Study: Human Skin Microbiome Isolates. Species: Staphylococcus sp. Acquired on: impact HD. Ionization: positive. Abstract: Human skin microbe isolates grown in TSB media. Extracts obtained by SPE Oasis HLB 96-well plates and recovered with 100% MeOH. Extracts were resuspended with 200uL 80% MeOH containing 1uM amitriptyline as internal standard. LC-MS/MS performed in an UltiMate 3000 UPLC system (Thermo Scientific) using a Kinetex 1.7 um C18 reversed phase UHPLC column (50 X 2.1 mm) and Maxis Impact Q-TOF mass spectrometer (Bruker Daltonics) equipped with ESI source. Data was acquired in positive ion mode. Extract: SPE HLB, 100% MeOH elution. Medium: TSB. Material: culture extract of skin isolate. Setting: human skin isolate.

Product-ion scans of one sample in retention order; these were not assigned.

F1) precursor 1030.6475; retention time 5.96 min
1030.6516 100

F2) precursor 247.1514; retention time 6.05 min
70.0305 5
83.0292 5
98.0296 9
107.0291 6
120.0527 15
124.0601 100
148.0628 37
154.0515 6
165.0906 14

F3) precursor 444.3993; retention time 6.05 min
171.1167 2
311.2835 100
312.2870 19
313.2888 4
325.2982 4
326.3052 3
444.3969 11

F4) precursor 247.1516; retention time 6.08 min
83.0303 7
107.0340 11
120.0546 12
124.0596 100
148.0625 24
149.0693 5
154.0516 8
165.0883 7

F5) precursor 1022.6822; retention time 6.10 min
86.0647 13
199.1612 16
227.1594 36
229.1011 17
328.1773 22
338.2235 29
342.1938 16
356.2320 13
441.2645 49
442.2710 12
451.3116 31
469.3237 28
554.3515 19
564.3979 23
572.3671 15
582.4086 39
663.4719 14
681.4802 18
685.4509 100
686.4547 52
1004.6733 21
1022.6774 87

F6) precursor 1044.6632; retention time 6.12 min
1044.6644 100

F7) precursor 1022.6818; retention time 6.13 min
86.0639 16
201.1051 11
227.1591 24
229.1007 13
245.1694 12
328.1755 18
338.2240 27
342.1949 15
356.2348 16
441.2654 50
451.3109 19
459.2804 11
469.3242 36
554.3539 19
564.4016 14
582.4086 27
681.4813 14
685.4515 100
686.4540 43
697.4391 13
909.5984 13
1022.6806 76

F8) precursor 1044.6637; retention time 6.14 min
594.3428 1
800.4715 1
931.5759 1
1044.6630 100

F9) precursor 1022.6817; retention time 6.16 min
86.0633 15
201.1043 15
227.1590 42
229.1012 16
245.1702 15
328.1752 23
338.2237 37
342.1937 22
356.2347 22
441.2652 51
442.2696 19
451.3121 27
469.3204 40
554.3540 18
564.3976 19
582.4088 33
583.4171 15
681.4824 18
685.4513 100
686.4542 40
697.4370 15
1022.6804 74

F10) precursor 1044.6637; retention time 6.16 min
800.4796 1
931.5669 1
1044.6620 100

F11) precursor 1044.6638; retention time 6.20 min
1044.6617 100

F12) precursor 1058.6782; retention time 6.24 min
707.4458 1
814.5001 1
815.5084 1
1058.6790 100
